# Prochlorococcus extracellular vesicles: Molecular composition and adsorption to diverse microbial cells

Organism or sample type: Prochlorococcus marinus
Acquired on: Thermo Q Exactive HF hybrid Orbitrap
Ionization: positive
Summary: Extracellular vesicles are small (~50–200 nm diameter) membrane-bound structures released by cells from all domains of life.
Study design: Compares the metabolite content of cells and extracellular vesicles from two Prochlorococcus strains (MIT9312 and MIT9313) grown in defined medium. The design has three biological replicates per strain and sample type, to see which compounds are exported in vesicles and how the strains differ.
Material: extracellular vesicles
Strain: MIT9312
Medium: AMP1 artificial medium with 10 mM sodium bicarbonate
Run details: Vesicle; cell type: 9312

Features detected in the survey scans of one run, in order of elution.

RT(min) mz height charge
8.09 221.128 1.6e5 -
8.09 177.965 6.9e4 -
8.09 292.023 6.5e4 -
8.09 329.997 4.5e4 -
8.09 130.065 4.3e4 -
8.10 128.118 4.5e4 -
8.10 365.207 4.5e4 -
8.12 179.962 6.0e4 -
8.12 328.000 5.0e4 -
8.14 275.853 5.1e4 -
8.15 203.043 5.8e4 -
8.15 130.061 5.3e4 -
8.15 245.150 4.2e4 -
8.17 208.116 1.5e5 -
8.17 264.159 5.1e4 -
8.17 163.030 4.7e4 -
8.18 161.033 9.4e4 -
8.18 215.897 7.9e4 -
8.20 191.089 1.4e5 -
8.20 142.948 9.6e4 -
8.20 217.894 7.7e4 -
8.22 142.119 2.2e5 -
8.22 94.547 4.5e4 -
8.23 352.201 8.1e4 -
8.23 383.217 4.9e4 -
8.26 80.948 2.1e5 -
8.26 121.975 7.0e4 -
8.26 114.103 5.5e4 -
8.28 214.943 5.3e4 -
8.29 164.930 1.1e5 -
8.29 140.057 6.5e4 -
8.29 86.080 4.5e4 -
8.29 93.022 4.5e4 -
8.34 270.148 7.7e4 -
8.36 203.007 1.5e5 -
8.37 182.190 8.9e4 -
8.39 116.144 4.5e4 -
8.42 244.033 8.5e4 -
8.45 354.036 7.1e4 -
8.45 311.067 6.4e4 -
8.47 162.112 1.1e5 -
8.47 260.965 5.2e4 -
8.48 183.975 6.6e4 -
8.51 105.066 4.2e4 -
8.53 142.119 1.5e5 -
8.55 192.062 1.4e5 -
8.56 209.165 4.3e4 -
8.58 213.232 6.6e4 -
8.61 152.057 7.2e4 -
8.61 123.117 4.9e4 -
8.67 172.110 5.1e4 -
8.67 207.124 4.8e4 -
8.69 150.128 4.9e4 -
8.74 345.003 8.8e4 -
8.74 341.009 5.6e4 -
8.74 191.093 4.4e4 -
8.77 215.094 1.4e5 -
8.77 159.157 1.3e5 -
8.77 221.054 5.0e4 -
8.77 537.166 4.3e4 -
8.83 716.024 1.9e5 -
8.83 714.028 1.0e5 -
8.85 183.143 9.7e4 -
8.88 228.207 8.7e4 -
8.88 759.089 6.2e4 -
8.89 720.019 1.8e5 -
8.91 194.085 4.0e5 -
8.92 89.071 5.2e4 -
8.96 110.072 4.7e5 -
8.99 195.088 6.0e4 -
9.00 718.021 2.3e5 -
9.02 115.059 4.2e4 -
9.03 89.071 4.6e4 -
9.05 213.094 1.1e5 -
9.05 755.096 6.0e4 -
9.08 343.005 1.1e5 -
9.11 757.092 7.7e4 -
9.11 724.013 5.5e4 -
9.11 260.060 5.3e4 -
9.13 119.082 2.0e5 -
9.22 97.076 6.6e5 -
9.22 123.040 5.1e5 -
9.25 722.015 1.1e5 -
9.25 121.053 4.5e4 -
9.27 192.138 1.6e5 -
9.27 211.180 9.6e4 -
9.32 97.076 6.1e5 -
9.32 88.076 3.4e5 -
9.32 127.050 9.2e4 -
9.32 224.038 4.5e4 -
9.33 106.087 4.2e5 -
9.36 115.059 5.3e4 -
9.39 139.050 8.1e4 -
9.41 194.070 5.0e4 -
9.44 94.546 9.1e4 -
9.46 85.077 5.4e5 -
9.46 119.082 1.8e5 -
9.50 399.042 6.5e4 -
9.52 579.559 6.8e4 -
9.52 879.065 5.7e4 -
9.57 97.076 5.4e5 -
9.57 224.039 5.2e4 -
9.57 132.081 4.6e4 -
9.58 171.185 5.8e4 -
9.60 91.055 2.6e5 -
9.60 869.080 7.4e4 -
9.60 146.118 6.6e4 -
9.60 190.144 5.3e4 -
9.60 119.049 4.5e4 -
9.60 871.575 4.2e4 -
9.65 122.071 4.2e5 -
9.65 160.076 1.1e5 -
9.65 237.207 4.5e4 -
9.68 124.087 3.7e5 -
9.68 422.547 5.8e4 -
9.68 555.555 5.6e4 -
9.69 213.094 8.0e4 -
9.69 470.559 7.2e4 -
9.71 102.128 4.0e5 -
9.73 110.072 3.9e5 -
9.73 451.045 5.4e4 -
9.74 85.077 5.1e5 -
9.74 114.559 4.4e5 -
9.74 119.082 1.4e5 -
9.74 142.097 7.9e4 -
9.74 210.196 5.2e4 -
9.76 604.563 4.2e4 -
9.77 98.060 4.6e4 -
9.79 97.076 5.5e5 -
9.79 157.170 5.0e5 1
9.79 102.128 3.9e5 -
9.79 311.548 1.4e5 -
9.82 122.071 3.7e5 -
9.82 368.546 6.1e4 -
9.82 738.570 5.1e4 -
9.84 725.049 8.1e4 -
9.84 314.544 4.5e4 -
9.85 760.028 6.2e4 -
9.85 607.559 5.4e4 1
9.87 224.038 5.8e4 -
9.88 102.128 4.0e5 -
9.88 755.096 5.3e4 -
9.90 472.555 1.6e5 -
9.90 525.558 9.5e4 -
9.91 190.107 3.5e5 1
9.91 819.073 2.8e5 -
9.91 399.041 5.8e4 -
9.91 504.049 5.3e4 -
9.91 868.081 5.0e4 -
9.93 526.556 7.6e4 -
9.96 102.128 3.7e5 -
9.96 815.077 9.8e4 -
9.98 553.558 1.7e5 -
9.98 421.549 1.6e5 -
9.98 367.547 1.1e5 -
9.98 872.574 1.1e5 -
9.98 94.546 1.0e5 -
9.98 576.564 4.4e4 -
9.99 119.082 1.2e5 -
9.99 469.560 4.4e4 -
9.99 84.058 4.3e4 -
10.01 604.064 2.7e5 -
10.01 392.051 1.8e5 -
10.01 715.564 1.2e5 -
10.01 739.569 7.7e4 -
10.01 600.019 6.4e4 -
10.02 242.223 5.4e5 1
10.02 471.557 1.3e5 -
10.02 313.545 1.0e5 -
10.02 740.566 5.9e4 -
10.02 581.558 5.6e4 -
10.04 97.076 4.9e5 -
10.04 88.113 2.5e5 -
10.04 180.138 1.0e5 -
10.04 474.552 8.0e4 -
10.04 286.044 5.2e4 -
10.06 114.559 5.1e5 -
10.06 143.154 2.4e5 -
10.06 663.058 5.6e4 -
10.06 668.050 4.6e4 -
10.06 200.165 4.3e4 -
10.07 418.553 3.9e5 -
10.07 610.055 1.3e5 -
10.07 877.566 5.1e4 -
10.07 454.042 4.7e4 -
10.09 716.561 9.6e4 -
10.09 526.556 8.8e4 -
10.10 498.057 1.3e5 -
10.10 115.059 5.9e4 -
10.10 741.563 4.6e4 -
10.10 451.045 4.4e4 -
10.12 549.064 1.8e5 -
10.12 712.568 1.8e5 -
10.12 449.048 1.3e5 -
10.12 869.080 1.1e5 -
10.12 310.550 9.6e4 -
10.12 524.560 7.3e4 -
10.12 196.067 5.6e4 -
10.12 606.561 5.5e4 -
10.13 558.051 1.3e5 -
